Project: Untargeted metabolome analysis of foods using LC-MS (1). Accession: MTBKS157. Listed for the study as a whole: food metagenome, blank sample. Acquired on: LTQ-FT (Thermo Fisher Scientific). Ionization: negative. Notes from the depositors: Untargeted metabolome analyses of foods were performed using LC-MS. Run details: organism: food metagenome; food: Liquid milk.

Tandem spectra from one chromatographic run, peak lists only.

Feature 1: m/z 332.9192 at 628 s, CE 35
<masses>180.8711 248.8693 264.8944</masses>
<heights>5 100 4</heights>

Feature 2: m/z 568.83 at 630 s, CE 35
<masses>249.0121 332.8464 348.9492 400.7351 401.3454 416.4346 417.0895 485.2766 495.0464 500.5060</masses>
<heights>25 28 3 100 4 69 22 9 4 15</heights>

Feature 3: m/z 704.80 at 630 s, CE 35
<masses>248.8873 265.0236 316.8248 332.2554 332.8870 400.8334 452.7796 468.6808 484.4477 500.7426 536.6293 552.4689 568.4673 620.1756 620.7963 636.5709</masses>
<heights>10 4 23 6 10 41 15 64 22 7 63 90 21 67 100 11</heights>

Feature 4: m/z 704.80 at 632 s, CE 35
<masses>248.9196 316.7875 332.6879 384.7173 400.7546 416.7322 452.6992 484.7180 536.6190 552.5969 568.7591 620.5957 636.5228</masses>
<heights>7 14 4 19 20 2 14 17 45 76 12 100 6</heights>

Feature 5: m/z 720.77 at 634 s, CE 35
<masses>248.8544 316.9424 332.6863 384.7005 400.7889 416.7668 468.7583 500.6094 552.6696 568.6122 584.6546 635.8793 636.5969 652.5840</masses>
<heights>3 8 5 5 14 16 30 17 88 63 4 6 100 4</heights>

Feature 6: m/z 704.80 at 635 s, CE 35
<masses>248.9108 316.8983 332.8157 384.7426 400.6724 416.7165 452.6794 468.7146 484.6552 500.7652 536.6119 552.0414 552.6958 567.9163 568.7194 620.4899 636.5444</masses>
<heights>3 12 5 13 15 4 9 46 15 3 56 4 60 3 14 100 10</heights>

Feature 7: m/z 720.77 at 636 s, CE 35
<masses>248.9252 316.8761 332.7469 384.8970 400.6722 416.6594 468.7733 484.6748 500.6049 552.0651 552.7197 568.5146 636.4495 652.5122</masses>
<heights>5 8 8 2 17 11 25 43 10 7 50 56 100 5</heights>

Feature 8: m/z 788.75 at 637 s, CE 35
<masses>316.8837 332.7653 384.8583 400.6981 452.7621 484.5922 500.6933 536.6410 551.9111 552.6104 568.4991 620.0110 620.6473 635.9492 636.6196 652.5549 704.4384 720.3942</masses>
<heights>8 3 7 11 7 22 6 22 8 53 12 2 64 7 54 9 100 7</heights>

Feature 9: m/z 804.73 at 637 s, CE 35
<masses>316.8520 332.7181 400.7613 416.7106 468.6906 484.6993 500.5591 552.6208 568.5784 584.4604 636.0672 636.6868 652.3835 668.3248 720.4736 736.1391 736.7474</masses>
<heights>2 6 7 6 11 24 12 37 54 5 15 65 44 4 100 4 3</heights>

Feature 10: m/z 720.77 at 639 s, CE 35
<masses>248.8104 316.7800 332.7157 384.9017 400.7147 416.6958 468.7833 500.5829 552.6829 568.6302 584.5336 636.4834 652.5423</masses>
<heights>2 8 5 6 17 11 25 5 57 48 3 100 8</heights>

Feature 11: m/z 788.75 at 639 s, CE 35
<masses>316.7461 384.9673 400.6946 416.6638 452.7333 468.6967 484.7247 500.8660 536.6643 552.5673 568.4875 620.5287 636.4647 652.5194 703.7822 704.5842 720.1031 720.8067</masses>
<heights>9 3 8 5 8 32 25 4 25 55 20 65 77 8 13 100 7 4</heights>

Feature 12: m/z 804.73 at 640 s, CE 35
<masses>316.9922 332.7191 384.7856 400.7045 416.8128 468.7355 500.4882 552.1534 552.7647 567.8286 568.6921 584.5579 636.4438 652.4412 668.2820 719.4629 720.5444 736.2665</masses>
<heights>6 6 3 6 8 15 19 4 37 7 49 5 92 69 4 6 100 9</heights>

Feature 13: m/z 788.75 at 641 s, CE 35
<masses>316.9395 400.6511 484.6863 500.4720 516.2480 536.7953 552.6845 568.7321 620.6191 636.5062 652.5904 704.4639 720.4182</masses>
<heights>2 7 24 5 3 16 41 12 64 67 7 100 9</heights>

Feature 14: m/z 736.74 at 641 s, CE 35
<masses>249.0316 332.9294 348.9758 400.7844 416.6778 432.5005 448.6705 484.6873 500.5103 516.4174 568.6638 583.9882 584.6586 600.0641 652.4363 668.4807</masses>
<heights>5 16 3 7 11 4 2 42 42 4 64 14 25 3 100 8</heights>

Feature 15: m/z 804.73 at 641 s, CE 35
<masses>248.8808 316.9102 332.8624 468.7309 484.6964 500.5691 543.7093 552.6536 568.5659 584.5288 636.4743 652.3798 668.3424 720.3786 736.4714</masses>
<heights>3 5 7 10 36 12 2 37 40 7 69 57 3 100 11</heights>

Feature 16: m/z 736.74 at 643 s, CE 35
<masses>317.0398 332.7220 348.8725 400.7736 416.7134 484.6617 500.6989 516.6772 559.1982 566.7929 568.5300 584.5731 650.2485 652.5579 668.4952</masses>
<heights>3 2 10 11 13 56 40 8 3 4 65 30 3 100 16</heights>

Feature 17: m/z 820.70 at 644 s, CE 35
<masses>500.6530 568.5490 584.5121 650.5927 652.5082 666.7617 668.7086 684.6312 734.4183 735.8745 736.5139 752.4495</masses>
<heights>5 20 21 9 57 3 16 4 16 20 100 30</heights>

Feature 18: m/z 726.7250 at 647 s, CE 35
<masses>490.7427 558.7208 574.6196 590.6432 642.5878 658.6234</masses>
<heights>4 27 19 5 100 8</heights>

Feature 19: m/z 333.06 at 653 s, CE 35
<masses>153.0117 170.9901 241.0231 248.9136</masses>
<heights>100 2 89 24</heights>

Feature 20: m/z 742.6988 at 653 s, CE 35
<masses>490.7061 506.5605 516.9170 574.5690 590.5256 658.5688 674.4251</masses>
<heights>5 4 4 30 14 100 5</heights>

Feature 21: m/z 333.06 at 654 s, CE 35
<masses>152.8882 171.0354 241.0273 248.9097</masses>
<heights>100 2 79 10</heights>

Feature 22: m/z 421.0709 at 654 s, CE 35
<masses>241.0885 259.1266 343.0540 361.1307 403.1390</masses>
<heights>8 31 23 100 8</heights>

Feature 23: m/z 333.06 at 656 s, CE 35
<masses>152.9063 171.0805 241.0286 248.9153 315.1382</masses>
<heights>100 4 91 12 3</heights>

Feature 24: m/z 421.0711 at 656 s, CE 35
<masses>241.0578 259.1142 343.1054 361.1333 403.2110</masses>
<heights>7 30 23 100 10</heights>

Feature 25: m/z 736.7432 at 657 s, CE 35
<masses>394.9211 484.5339 500.5787 510.8162 514.8735 516.6149 568.7668 584.5253 598.6799 606.7783 616.9756 652.8167 668.1719 668.8008 690.2575 690.8999</masses>
<heights>3 8 6 6 2 3 30 8 2 7 5 100 2 6 3 18</heights>

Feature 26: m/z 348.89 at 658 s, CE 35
<masses>113.0757 181.0154 186.9514 262.8192 264.8934 276.9628 280.1331 281.1717 288.8547 302.2497 331.0682</masses>
<heights>3 4 3 4 100 3 50 4 2 3 3</heights>

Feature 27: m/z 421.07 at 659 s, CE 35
<masses>241.1342 259.0108 301.1698 343.0912 361.0953 403.1812</masses>
<heights>10 27 3 21 100 10</heights>

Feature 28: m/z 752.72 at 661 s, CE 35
<masses>500.2740 500.9542 516.7057 572.9338 584.2296 584.8637 600.6237 622.8200 668.1457 668.8307 684.6140 705.7692 706.7841</masses>
<heights>3 3 2 5 3 24 7 9 11 100 7 6 23</heights>

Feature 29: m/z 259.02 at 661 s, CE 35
<masses>138.9494 168.9243 199.0312 241.0003</masses>
<heights>9 3 2 100</heights>

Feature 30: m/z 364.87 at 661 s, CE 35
<masses>257.0757 274.7136 280.1107 280.9583 292.9273 296.0796 296.9979 305.1357 317.9042</masses>
<heights>2 10 86 100 4 6 9 3 4</heights>

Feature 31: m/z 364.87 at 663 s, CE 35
<masses>112.8560 196.9250 280.7216</masses>
<heights>4 7 100</heights>

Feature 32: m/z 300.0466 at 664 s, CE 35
<masses>96.8758 142.0167 154.0875 166.0533 181.0095 184.0582 198.9825 258.0236 264.0558 282.0386</masses>
<heights>100 4 5 7 10 22 32 4 31 39</heights>

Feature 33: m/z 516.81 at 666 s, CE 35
<masses>270.9474 325.0117 396.8858 432.4034 433.0286 449.0275 474.8851</masses>
<heights>6 5 3 19 100 3 4</heights>

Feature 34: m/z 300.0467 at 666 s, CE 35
<masses>96.8756 141.9969 154.0070 166.0701 181.0022 184.0408 199.0132 252.0438 264.0694 282.1638</masses>
<heights>100 2 5 6 8 15 38 2 34 38</heights>

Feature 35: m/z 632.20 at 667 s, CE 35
<masses>290.1202 410.7425 470.3427 511.9941 547.8729 554.2818 572.3269</masses>
<heights>100 9 17 5 12 6 49</heights>

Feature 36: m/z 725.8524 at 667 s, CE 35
<masses>474.0211 557.8624 573.7043 595.8792 641.7817 657.8939 679.7464</masses>
<heights>2 17 3 3 100 4 22</heights>

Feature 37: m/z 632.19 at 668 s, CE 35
<masses>290.1914 410.3359 410.9584 470.2046 512.1629 548.0046 554.3315 572.3004</masses>
<heights>100 2 5 12 2 6 4 34</heights>

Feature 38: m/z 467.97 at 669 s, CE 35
<masses>300.1862 381.7707 383.2082 384.0104 384.8077 394.7682 408.8022 412.9094 421.3445 422.0354 439.4136 450.6775</masses>
<heights>8 7 7 61 10 4 15 4 3 100 2 17</heights>

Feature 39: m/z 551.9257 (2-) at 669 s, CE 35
<masses>282.1337 298.0160 349.0943 402.2023 416.8814 432.0197 450.7975 465.9736 466.9357 468.1631 468.9159 505.2271 505.9692 532.7375 533.8987 534.8530 747.4080 886.7571</masses>
<heights>8 13 5 13 5 8 23 12 40 59 100 28 9 26 22 8 7 11</heights>

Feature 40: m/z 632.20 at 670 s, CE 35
<masses>290.1037 410.7818 470.2614 548.0374 554.2185 572.3355</masses>
<heights>100 6 10 4 2 24</heights>

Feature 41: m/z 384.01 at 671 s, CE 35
<masses>300.0898</masses>
<heights>100</heights>

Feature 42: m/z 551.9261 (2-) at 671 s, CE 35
<masses>179.6610 328.1559 348.2206 413.1640 416.4877 432.0029 433.9955 450.7195 464.6158 466.8162 468.1296 468.8408 491.9373 492.9831 505.6432 532.8967 534.5195 733.5137</masses>
<heights>3 3 3 2 5 6 9 11 2 72 34 100 6 6 17 13 29 3</heights>

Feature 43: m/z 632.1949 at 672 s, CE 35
<masses>290.0981 291.1921 470.2844 548.7150 554.3284 572.2673 573.3019</masses>
<heights>100 12 7 2 3 17 4</heights>

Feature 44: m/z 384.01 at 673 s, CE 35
<masses>300.0429 367.1009</masses>
<heights>100 3</heights>

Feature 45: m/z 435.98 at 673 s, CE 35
<masses>300.1284 352.0466 374.9861 376.9224 418.0032 418.9680</masses>
<heights>100 9 5 5 8 9</heights>

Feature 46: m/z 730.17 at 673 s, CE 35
<masses>300.0771 370.0487 388.0081 490.8648 508.8286 514.8604 562.6844 610.5668 612.7454 632.2184 638.6941 645.7974 674.8016 683.8945 693.8767 694.9380 711.7412 712.4945</masses>
<heights>6 4 5 63 100 3 4 10 4 46 5 7 4 15 14 3 84 3</heights>

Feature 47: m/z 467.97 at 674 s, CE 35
<masses>214.1163 215.0553 290.7249 300.0888 308.7747 332.0985 369.9943 383.9802 394.9484 408.1689 409.0784 421.9361 449.9082 450.7737</masses>
<heights>24 3 4 25 4 50 4 29 8 6 8 60 29 100</heights>

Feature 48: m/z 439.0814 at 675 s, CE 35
<masses>143.0874 160.9053 179.1005 234.9836 259.2356 277.2560 280.8200 300.0975 301.0779 302.1954 303.1293 323.2082 341.2258 379.0714 392.9696 419.9754 420.9472 422.0423</masses>
<heights>11 92 46 5 5 10 5 79 30 41 10 9 15 22 44 10 100 7</heights>

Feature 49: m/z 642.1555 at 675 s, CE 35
<masses>300.0501 544.1000 624.0904 624.8832</masses>
<heights>100 5 5 19</heights>

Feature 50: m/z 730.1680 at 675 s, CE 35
<masses>349.8481 387.9150 433.7817 475.0695 490.7741 508.8535 549.8943 567.8116 610.6534 612.7580 632.2833 652.0580 670.0205 683.8261 693.8601 710.8502 711.8980 712.8726</masses>
<heights>2 17 2 2 37 43 4 2 8 4 100 3 3 4 7 2 55 7</heights>

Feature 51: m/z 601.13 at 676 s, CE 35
<masses>179.1138 198.9798 221.1570 259.1700 300.1317 304.6685 323.2352 341.1326 361.8812 380.1002 383.2693 424.9288 439.0984 442.7301 467.2715 503.2537 541.1771 583.2670</masses>
<heights>9 4 2 5 100 2 4 5 4 49 3 13 3 6 2 75 3 29</heights>

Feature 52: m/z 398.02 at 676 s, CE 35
<masses>214.2970 283.0567 300.0848</masses>
<heights>3 3 100</heights>

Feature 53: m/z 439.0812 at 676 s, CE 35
<masses>161.0296 178.9825 262.7295 276.9894 340.9769 361.0555 379.1310 421.3007</masses>
<heights>100 18 14 14 15 8 35 37</heights>

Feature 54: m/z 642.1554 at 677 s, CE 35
<masses>300.0604</masses>
<heights>100</heights>

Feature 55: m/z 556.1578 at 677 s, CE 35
<masses>214.0694 258.1357 334.9673 538.0463</masses>
<heights>100 13 48 11</heights>

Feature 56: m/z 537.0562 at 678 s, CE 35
<masses>176.9592 194.9420 300.0507 439.2039</masses>
<heights>6 19 6 100</heights>

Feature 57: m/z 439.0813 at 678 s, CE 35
<masses>160.9854 179.0891 277.0964 323.3009 340.8133 360.9646 379.2261 421.2653</masses>
<heights>100 34 5 2 4 12 60 72</heights>

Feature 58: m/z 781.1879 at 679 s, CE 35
<masses>439.1990 761.4520</masses>
<heights>100 11</heights>

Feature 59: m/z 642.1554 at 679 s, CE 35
<masses>300.1417</masses>
<heights>100</heights>

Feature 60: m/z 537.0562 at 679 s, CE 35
<masses>194.8449 214.0107 439.1216 519.5326</masses>
<heights>13 4 100 4</heights>

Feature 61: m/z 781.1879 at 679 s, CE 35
<masses>358.3140 439.1647 440.0618 761.9908</masses>
<heights>18 100 22 25</heights>

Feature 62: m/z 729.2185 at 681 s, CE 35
<masses>710.3145</masses>
<heights>100</heights>

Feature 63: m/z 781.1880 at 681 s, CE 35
<masses>439.2353 762.3356</masses>
<heights>100 14</heights>

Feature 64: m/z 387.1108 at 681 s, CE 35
<masses>161.0227 178.8829 280.7549 323.0514 340.9944</masses>
<heights>73 15 4 2 100</heights>

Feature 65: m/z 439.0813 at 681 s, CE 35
<masses>143.0257 160.9773 161.9829 178.9376 179.8171 259.1511 277.0790 280.9283 340.8444 361.1200 379.0973 421.1767 422.2846</masses>
<heights>11 100 5 22 3 2 12 6 3 2 24 39 17</heights>

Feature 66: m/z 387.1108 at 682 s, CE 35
<masses>161.0093 178.9709 280.9100 340.9296</masses>
<heights>73 13 4 100</heights>

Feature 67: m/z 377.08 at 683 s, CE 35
<masses>143.0099 161.0093 178.9902 262.8218 280.8927 341.0309</masses>
<heights>6 100 42 5 3 7</heights>

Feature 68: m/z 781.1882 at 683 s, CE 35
<masses>439.2164 571.1470</masses>
<heights>100 15</heights>

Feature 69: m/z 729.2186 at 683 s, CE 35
<masses>497.9030 632.3354 682.3214 683.0423</masses>
<heights>7 100 5 22</heights>

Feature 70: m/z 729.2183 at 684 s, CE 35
<masses>325.3945 387.3475</masses>
<heights>99 100</heights>

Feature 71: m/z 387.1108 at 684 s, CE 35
<masses>160.9742 179.0168 262.9174 340.9335</masses>
<heights>69 11 3 100</heights>

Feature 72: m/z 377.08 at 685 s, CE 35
<masses>112.9219 143.0456 161.0194 178.9789 341.2002</masses>
<heights>3 9 100 46 5</heights>

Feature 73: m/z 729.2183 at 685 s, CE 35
<masses>503.1744 632.3353 683.1686</masses>
<heights>40 24 100</heights>

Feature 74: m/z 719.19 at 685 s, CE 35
<masses>311.6133 377.2578</masses>
<heights>19 100</heights>
